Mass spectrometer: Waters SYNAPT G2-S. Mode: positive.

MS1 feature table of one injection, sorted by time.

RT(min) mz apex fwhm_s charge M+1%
6.03 299.164 1.2e3 37 - -
6.03 433.144 8.2e2 32 - -
6.09 499.214 1.8e3 46 - -
6.09 221.153 1.6e3 57 - -
6.09 168.102 1.6e3 49 - -
6.09 427.158 1.5e3 20 - -
6.09 163.075 1.2e3 29 - -
6.09 339.178 9.7e2 53 - -
6.09 223.130 8.4e2 33 - -
6.17 429.169 1.6e3 24 - -
6.17 203.070 1.5e3 29 - -
6.17 115.055 1.3e3 41 - -
6.17 537.264 1.3e3 24 - -
6.17 236.169 1.1e3 82 - -
6.17 397.184 7.4e2 20 - -
6.17 379.174 6.8e2 57 - -
6.23 285.182 1.8e3 16 - -
6.23 435.163 1.5e3 37 - -
6.23 175.148 1.4e3 86 - -
6.23 247.167 1.4e3 37 - -
6.23 194.117 1.3e3 62 - -
6.23 203.143 1.3e3 61 - -
6.23 171.117 1.2e3 69 - -
6.23 117.070 1.2e3 42 - -
6.23 303.157 1.2e3 61 - -
6.23 183.117 1.1e3 42 - -
6.23 371.258 1.1e3 69 - -
6.23 415.188 1.0e3 29 - -
6.23 233.080 8.6e2 54 - -
6.23 185.115 6.8e2 49 - -
6.29 477.172 1.9e3 29 - -
6.29 251.179 1.8e3 37 - -
6.29 172.976 1.7e3 32 - -
6.29 105.070 1.7e3 79 - -
6.29 325.198 1.6e3 29 - -
6.29 335.221 1.5e3 29 - -
6.29 281.173 1.4e3 66 - -
6.29 128.062 1.3e3 46 - -
6.29 185.133 1.3e3 53 - -
6.29 157.102 1.3e3 49 - -
6.29 315.177 1.3e3 29 - -
6.29 165.070 1.3e3 29 - -
6.29 175.112 1.2e3 61 - -
6.29 397.256 1.2e3 37 - -
6.29 319.152 1.1e3 66 - -
6.29 137.096 1.1e3 58 - -
6.29 141.070 1.1e3 49 - -
6.29 259.132 1.0e3 58 - -
6.29 129.070 1.0e3 83 - -
6.29 479.187 1.0e3 29 - -
6.29 189.127 9.6e2 41 - -
6.29 227.143 8.5e2 32 - -
6.29 527.247 5.7e2 34 - -
6.37 433.195 1.9e3 20 - -
6.37 307.152 1.9e3 20 - -
6.37 509.272 1.9e3 37 - -
6.37 293.185 1.8e3 44 - -
6.37 267.122 1.8e3 36 - -
6.37 201.055 1.7e3 32 - -
6.37 213.163 1.4e3 25 - -
6.37 281.170 1.3e3 34 - -
6.37 382.258 1.2e3 29 - -
6.37 249.147 1.1e3 61 - -
6.37 301.076 8.2e2 83 - -
6.43 351.214 1.7e3 25 - -
6.43 163.112 1.4e3 37 - -
6.51 533.234 1.6e3 13 - -
6.51 337.163 1.6e3 32 - -
6.51 414.181 1.6e3 37 - -
6.51 247.169 1.5e3 86 - -
6.51 451.158 1.5e3 29 - -
6.51 205.122 1.1e3 66 - -
6.51 229.159 9.4e2 62 - -
6.51 173.096 9.0e2 57 - -
6.57 331.189 2.0e3 12 - -
6.57 293.173 2.0e3 32 - -
6.57 107.086 1.9e3 37 - -
6.57 245.153 1.8e3 41 - -
6.57 109.102 1.6e3 41 - -
6.57 118.066 1.5e3 83 - -
6.57 344.187 1.1e3 49 - -
6.57 333.205 8.5e2 46 - -
6.65 203.180 1.8e3 57 - -
6.65 315.196 1.0e3 24 - -
6.65 429.207 8.8e2 15 - -
6.65 303.195 6.4e2 57 - -
6.65 495.222 5.5e2 33 - -
6.71 481.202 1.9e3 37 - -
6.71 307.190 1.7e3 24 - -
6.71 407.203 1.6e3 17 - -
6.71 193.122 1.6e3 34 - -
6.71 511.250 1.3e3 45 - -
6.71 317.135 1.3e3 24 - -
6.71 353.193 1.3e3 41 - -
6.71 291.157 1.1e3 57 - -
6.71 271.169 1.1e3 24 - -
6.71 469.202 1.0e3 29 - -
6.71 401.215 9.9e2 32 - -
6.77 309.167 1.9e3 29 - -
6.77 318.173 1.7e3 12 - -
6.77 363.178 1.4e3 24 - -
6.77 319.189 9.9e2 46 - -
6.77 335.183 9.2e2 25 - -
6.77 421.219 6.9e2 45 - -
6.77 247.133 6.7e2 29 - -
6.85 509.236 2.0e3 20 - -
6.85 309.205 2.0e3 12 - -
6.85 393.224 1.9e3 24 - -
6.85 395.239 1.8e3 17 - -
6.85 301.180 1.8e3 17 - -
6.85 347.183 1.5e3 42 - -
6.85 521.272 1.4e3 24 - -
6.85 537.265 1.4e3 29 - -
6.85 377.229 1.3e3 49 - -
6.85 307.153 1.3e3 22 - -
6.85 501.211 1.2e3 29 - -
6.85 375.214 1.0e3 29 - -
6.85 333.166 8.6e2 57 - -
6.85 351.177 8.5e2 32 - -
6.85 273.185 8.4e2 54 - -
6.85 261.184 8.2e2 66 - -
6.85 389.192 5.8e2 32 - -
6.85 367.208 5.5e2 40 - -
6.91 137.133 1.9e3 17 - -
6.91 455.223 1.6e3 20 - -
6.91 399.324 1.4e3 12 - -
6.99 165.092 1.9e3 32 - -
6.99 261.147 1.6e3 78 - -
6.99 232.997 1.5e3 29 - -
6.99 313.214 1.5e3 17 - -
6.99 459.196 7.4e2 28 - -
6.99 229.196 5.5e2 29 - -
7.05 631.344 1.9e3 17 - -
7.05 275.126 1.7e3 20 - -
7.05 319.226 8.0e2 45 - -
7.05 469.236 7.3e2 25 - -
7.05 263.200 6.9e2 29 - -
7.05 373.200 5.6e2 40 - -
7.05 464.282 5.5e2 15 - -
7.05 493.244 3.4e2 33 - -
7.13 163.149 1.9e3 44 - -
7.13 379.245 1.1e3 37 - -
7.13 279.196 1.1e3 25 - -
7.13 239.090 4.9e2 96 - -
7.13 169.101 4.6e2 28 - -
7.19 467.223 8.6e2 53 - -
7.19 337.235 7.7e2 25 - -
7.19 308.208 7.1e2 25 - -
7.19 497.234 2.8e2 45 - -
7.24 339.177 1.9e3 15 - -
7.24 158.155 1.9e3 16 - -
7.24 205.122 3.9e2 28 - -
7.32 469.241 1.2e3 16 - -
7.32 495.255 9.4e2 13 - -
7.32 515.223 5.7e2 25 - -
7.38 395.168 9.1e2 20 - -
7.38 519.255 8.6e2 23 - -
7.38 295.188 2.7e2 25 - -
7.46 419.205 1.1e3 35 - -
7.46 507.255 8.5e2 16 - -
7.46 287.160 6.9e2 20 - -
7.52 245.079 1.5e3 16 - -
7.52 144.983 6.2e2 28 - -
7.52 149.024 5.8e2 25 - -
7.52 471.233 5.2e2 36 - -
7.52 140.994 3.3e2 20 - -
7.52 207.100 2.9e2 49 - -
7.52 317.118 2.2e2 59 - -
7.60 581.329 7.4e2 12 - -
7.60 299.164 2.5e2 23 - -
7.60 121.066 2.5e2 33 - -
7.65 403.209 1.3e3 20 - -
7.65 293.207 1.1e3 20 - -
7.65 174.090 3.3e2 48 - -
7.71 447.235 2.0e3 15 - -
7.71 147.115 2.2e2 33 - -
7.79 141.984 1.3e3 149 - -
7.79 329.230 1.2e3 13 - -
7.79 293.172 8.2e2 44 - -
7.79 102.955 4.8e2 59 - -
7.79 345.206 4.3e2 48 - -
7.79 226.160 3.5e2 40 - -
7.79 385.180 2.5e2 33 - -
7.79 315.178 2.2e2 48 - -
7.79 138.978 1.9e2 44 - -
7.79 626.363 1.9e2 21 - -
7.79 331.186 1.9e2 43 - -
7.85 259.166 9.2e2 36 - -
7.85 282.221 5.4e2 84 - -
7.85 269.210 2.3e2 36 - -
7.85 125.072 2.0e2 48 - -
7.93 174.128 4.2e2 81 - -
7.93 112.967 3.4e2 72 - -
7.93 143.981 3.2e2 28 - -
7.93 331.208 3.1e2 48 - -
7.93 143.960 2.8e2 56 - -
7.98 186.186 9.9e2 20 - -
7.98 268.301 5.2e2 23 - -
7.98 307.224 3.1e2 36 - -
7.98 146.981 3.1e2 31 - -
